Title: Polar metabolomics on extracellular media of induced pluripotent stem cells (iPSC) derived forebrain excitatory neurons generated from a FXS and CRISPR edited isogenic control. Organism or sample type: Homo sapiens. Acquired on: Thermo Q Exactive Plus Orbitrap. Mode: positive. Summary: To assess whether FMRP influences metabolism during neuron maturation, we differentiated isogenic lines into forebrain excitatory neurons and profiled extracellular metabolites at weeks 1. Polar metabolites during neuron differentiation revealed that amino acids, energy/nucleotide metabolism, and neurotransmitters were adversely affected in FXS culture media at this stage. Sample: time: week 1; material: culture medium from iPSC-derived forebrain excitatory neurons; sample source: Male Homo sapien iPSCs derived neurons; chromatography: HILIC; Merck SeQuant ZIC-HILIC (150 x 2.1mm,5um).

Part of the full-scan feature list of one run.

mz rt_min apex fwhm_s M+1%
124.087 0.07 5.6e5 16 -
98.072 0.10 1.8e6 122 -
107.061 0.15 6.1e5 10 -
112.087 0.27 1.3e6 122 -
97.076 0.27 1.3e6 57 -
107.061 0.27 7.7e5 9 -
107.061 0.44 7.6e5 7 -
136.062 0.53 1.8e6 19 -
95.061 0.53 7.5e5 16 -
107.061 0.58 7.8e5 20 -
95.061 0.66 7.8e5 7 -
72.081 0.75 5.7e5 44 -
73.077 0.95 1.7e6 80 -
107.061 0.95 7.2e5 10 -
127.087 0.95 6.9e5 58 -
130.159 1.04 1.2e7 36 0
136.062 1.04 2.1e6 58 -
107.061 1.04 1.1e6 42 7
131.162 1.04 1.0e6 36 4
95.061 1.04 9.3e5 31 -
104.107 1.04 7.5e5 35 -
113.108 1.04 6.7e5 6 -
113.071 1.04 6.4e5 121 -
88.076 1.09 2.5e6 68 -
83.061 1.36 5.9e5 77 -
198.149 1.36 5.3e5 99 -
97.076 1.38 1.3e6 64 -
110.072 1.38 8.6e5 122 -
127.087 1.38 7.7e5 28 -
74.097 1.41 4.6e6 32 -
73.077 1.41 1.9e6 41 -
130.123 1.41 8.4e5 96 8
104.107 1.41 6.7e5 42 -
124.087 1.41 5.6e5 41 -
88.076 1.55 2.6e6 33 -
72.081 1.72 5.7e5 23 -
127.087 1.80 6.3e5 30 -
113.108 1.80 6.3e5 57 -
74.097 1.82 4.2e6 19 -
95.061 1.82 7.1e5 17 -
237.196 1.84 9.5e5 44 20
393.286 1.99 4.0e6 10 23
376.259 1.99 2.6e6 9 23
449.348 1.99 1.2e6 7 27
421.317 1.99 6.3e5 9 -
98.984 2.01 5.6e5 6 -
387.180 2.04 1.2e6 9 26
492.125 2.06 3.6e6 21 18
961.261 2.08 1.1e6 23 -
71.048 2.08 7.8e5 6 -
939.279 2.11 3.0e7 10 42
104.364 2.11 1.4e6 8 -
140.011 2.11 1.3e6 11 -
137.059 2.11 6.4e5 13 -
470.143 2.13 4.9e8 13 21
206.104 2.13 9.4e7 14 9
136.062 2.13 3.5e7 13 5
265.047 2.13 2.4e7 13 9
98.985 2.13 3.6e6 10 -
176.995 2.13 2.0e6 11 -
97.029 2.13 1.7e6 10 -
207.101 2.13 1.5e6 17 8
117.535 2.13 1.1e6 14 -
119.035 2.13 1.0e6 11 -
123.081 2.27 7.0e5 14 -
290.269 2.30 2.1e6 11 17
226.180 2.34 4.8e6 7 13
244.191 2.34 1.6e6 9 18
206.025 2.34 6.4e5 13 -
190.051 2.34 5.8e5 17 -
228.085 2.37 9.1e5 16 10
309.148 2.39 1.1e7 9 13
343.295 2.39 8.7e5 9 20
708.242 2.42 1.8e6 6 32
611.189 2.42 9.2e5 10 33
240.123 2.42 6.9e5 14 15
266.161 2.44 1.5e6 7 15
275.139 2.46 7.9e5 7 19
283.175 2.46 5.7e5 7 -
130.159 2.49 9.8e5 20 -
220.097 2.51 2.4e6 7 14
239.149 2.51 1.1e6 7 -
488.154 2.51 9.4e5 7 19
239.139 2.51 7.8e5 30 13
112.087 2.51 7.6e5 17 -
110.072 2.51 5.6e5 17 -
282.114 2.54 6.9e6 10 25
90.092 2.54 1.1e6 22 -
563.222 2.54 7.2e5 9 23
283.111 2.54 5.5e5 10 29
98.072 2.56 1.2e6 19 -
195.123 2.56 8.1e5 16 12
95.061 2.56 8.0e5 23 -
194.085 2.58 9.1e5 33 18
104.071 2.58 7.6e5 43 -
130.123 2.58 6.3e5 37 -
97.076 2.61 8.6e5 22 -
114.092 2.63 5.6e6 13 7
131.118 2.63 1.0e6 43 -
116.071 2.63 1.0e6 42 -
127.087 2.63 6.0e5 24 -
400.074 2.63 5.7e5 43 -
400.101 2.68 8.2e7 45 15
422.083 2.68 1.7e6 53 17
90.092 2.68 1.1e6 29 -
799.196 2.68 5.8e5 43 43
104.107 2.68 5.3e5 23 -
267.145 2.70 6.4e5 24 16
470.143 2.75 2.5e7 7 21
74.097 2.75 5.3e6 29 -
88.076 2.75 4.2e6 33 -
130.159 2.75 2.0e6 33 8
144.982 2.75 1.7e6 6 -
98.072 2.75 1.6e6 42 -
97.076 2.75 1.5e6 22 -
112.087 2.75 1.3e6 23 -
213.098 2.75 1.3e6 65 -
265.047 2.75 1.2e6 7 -
119.090 2.75 7.8e5 70 -
214.091 2.75 7.5e5 68 -
146.980 2.75 7.2e5 6 -
110.072 2.75 6.3e5 19 -
100.112 2.75 6.0e5 104 -
111.092 2.75 5.3e5 49 -
88.076 2.80 2.4e6 7 -
338.146 2.82 7.1e6 26 16
73.077 2.87 1.6e6 23 -
127.087 2.87 6.6e5 82 -
168.069 2.90 2.3e6 72 -
151.096 2.92 5.4e5 16 -
116.071 2.97 8.2e5 20 -
224.114 3.02 3.9e7 19 10
154.072 3.02 5.1e6 19 5
225.111 3.04 7.2e5 17 -
113.071 3.06 5.8e5 43 -
90.092 3.09 9.2e5 16 -
186.112 3.18 2.5e6 131 -
124.059 3.28 3.4e6 10 3
167.093 3.28 1.8e6 7 -
355.063 3.28 1.4e6 17 20
123.055 3.30 5.0e7 13 6
97.076 3.30 1.1e6 20 -
116.071 3.33 8.6e5 30 -
90.092 3.35 1.1e6 7 -
220.108 3.35 5.4e5 24 -
74.097 3.37 5.1e6 23 -
130.159 3.37 1.1e6 9 -
341.128 3.40 4.9e6 39 15
167.093 3.40 3.4e6 14 7
104.071 3.40 7.0e5 30 -
172.097 3.42 1.7e6 32 10
131.118 3.45 9.3e5 50 -
95.061 3.52 8.2e5 55 5
178.123 3.54 2.7e7 63 12
73.077 3.54 1.5e6 14 -
97.076 3.54 1.2e6 25 -
112.087 3.54 1.1e6 46 -
130.159 3.54 1.1e6 16 -
83.061 3.54 6.0e5 91 -
91.055 3.59 6.2e5 32 9
72.081 3.64 5.5e5 56 -
139.050 3.66 8.8e6 7 -
122.043 3.66 1.0e6 7 -
139.050 3.74 1.1e7 14 7
121.040 3.76 2.2e7 20 7
73.077 3.76 1.6e6 7 -
134.060 3.81 2.3e6 7 9
123.055 3.81 5.3e5 62 -
93.045 3.83 1.2e6 20 6
170.081 3.86 8.2e7 16 9
152.071 3.86 1.4e7 16 10
110.072 3.86 9.3e5 64 -
157.170 3.86 7.1e5 27 10
74.097 3.88 5.0e6 16 6
171.149 3.88 2.3e6 133 -
73.077 3.88 1.7e6 45 -
98.072 3.88 1.5e6 93 -
97.076 3.88 1.5e6 20 7
226.118 3.88 1.5e6 27 12
130.159 3.88 1.2e6 25 -
124.076 3.88 6.8e5 13 9
113.071 3.88 6.7e5 90 -
124.087 3.88 6.5e5 98 8
111.092 3.88 6.4e5 104 8
113.108 3.88 6.1e5 105 -
104.107 3.88 6.1e5 131 -
91.055 3.88 5.8e5 10 -
112.087 3.90 1.2e6 23 8
83.061 3.90 6.4e5 64 -
134.060 3.93 2.0e6 6 -
150.055 3.95 1.1e6 20 9
95.061 3.98 7.9e5 29 -
168.066 4.00 6.7e5 20 -
74.097 4.05 4.9e6 12 -
150.113 4.05 1.4e6 22 7
130.159 4.12 1.0e6 17 -
232.154 4.14 1.4e6 26 12
128.954 4.14 6.2e5 77 -
72.081 4.14 5.8e5 38 -
97.076 4.17 1.2e6 7 -
